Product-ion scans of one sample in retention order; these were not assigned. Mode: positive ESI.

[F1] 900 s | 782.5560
175.132	702
389.251	844
409.270	728
438.781	999
496.319	786
525.852	819
779.861	722
780.195	941
780.511	838
780.996	709

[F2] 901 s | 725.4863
182.967	387
430.962	403
450.307	462
470.867	376
695.320	462
707.966	371
722.124	408
722.651	521
722.994	457
725.497	999

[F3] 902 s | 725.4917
250.162	177
467.315	210
477.980	180
496.323	215
667.441	224
685.447	187
692.462	236
710.001	184
722.475	189
725.488	999

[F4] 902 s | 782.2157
186.117	362
408.264	304
410.265	413
496.830	362
719.834	387
778.863	999
779.202	442
779.865	344
780.127	387
780.552	387

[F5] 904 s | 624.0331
393.968	28
413.977	32
455.991	39
475.995	36
477.992	50
540.004	167
541.002	32
558.017	64
622.029	999
624.031	28

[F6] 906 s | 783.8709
157.126	43
409.762	41
438.275	67
438.790	73
554.375	37
725.822	38
739.781	37
764.197	45
781.906	48
783.870	999

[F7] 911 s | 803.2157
229.151	141
233.168	170
413.246	139
718.736	135
725.227	185
745.493	194
783.554	146
787.506	146
799.745	165
803.215	999

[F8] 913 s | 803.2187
157.105	126
244.180	126
409.778	123
746.818	135
774.320	127
778.041	132
787.138	123
800.513	135
801.539	257
803.216	999

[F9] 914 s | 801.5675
158.966	827
242.926	632
363.895	624
409.272	952
410.790	679
438.285	695
438.798	874
467.318	851
612.415	968
798.182	999

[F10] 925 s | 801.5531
175.134	999
267.846	865
389.253	999
395.909	741
467.292	783
525.329	752
526.334	803
594.628	814
737.503	958
766.487	793

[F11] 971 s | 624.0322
331.953	29
393.971	64
415.973	27
475.989	46
477.989	49
540.005	143
541.013	38
558.016	60
622.029	999
624.034	38

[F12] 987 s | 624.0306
393.969	36
413.978	27
415.973	23
455.985	27
475.991	30
477.989	52
540.004	131
558.016	42
622.028	999
624.034	28

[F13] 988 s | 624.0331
393.970	24
415.969	22
455.987	28
475.993	23
477.987	59
540.005	128
558.016	50
622.028	999
624.029	28

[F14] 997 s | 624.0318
393.971	34
415.971	21
455.985	26
475.992	29
477.989	39
540.004	111
558.015	46
622.028	999
624.031	24

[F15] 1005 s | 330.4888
172.862	999
190.871	802
200.868	575
202.871	344
208.884	686
218.864	300
226.892	194
246.861	339
264.871	255
282.880	180

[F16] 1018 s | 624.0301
393.969	29
455.984	23
475.991	33
477.987	43
540.004	121
558.014	46
622.028	999
624.034	25

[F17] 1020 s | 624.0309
393.968	27
413.975	20
415.970	21
455.986	23
475.992	25
477.988	45
540.004	114
558.015	47
622.028	999
624.032	24

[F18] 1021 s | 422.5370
98.977	924
131.000	804
146.973	766
291.130	999
313.203	886
339.201	676
340.192	593
357.208	811
367.845	593
393.963	699

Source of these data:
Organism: Homo sapiens
Instrument: maXis
Preparation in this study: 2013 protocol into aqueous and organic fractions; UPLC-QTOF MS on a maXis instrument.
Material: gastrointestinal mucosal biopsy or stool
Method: aqueous extract, maXis
Project: Human dataset
Accession: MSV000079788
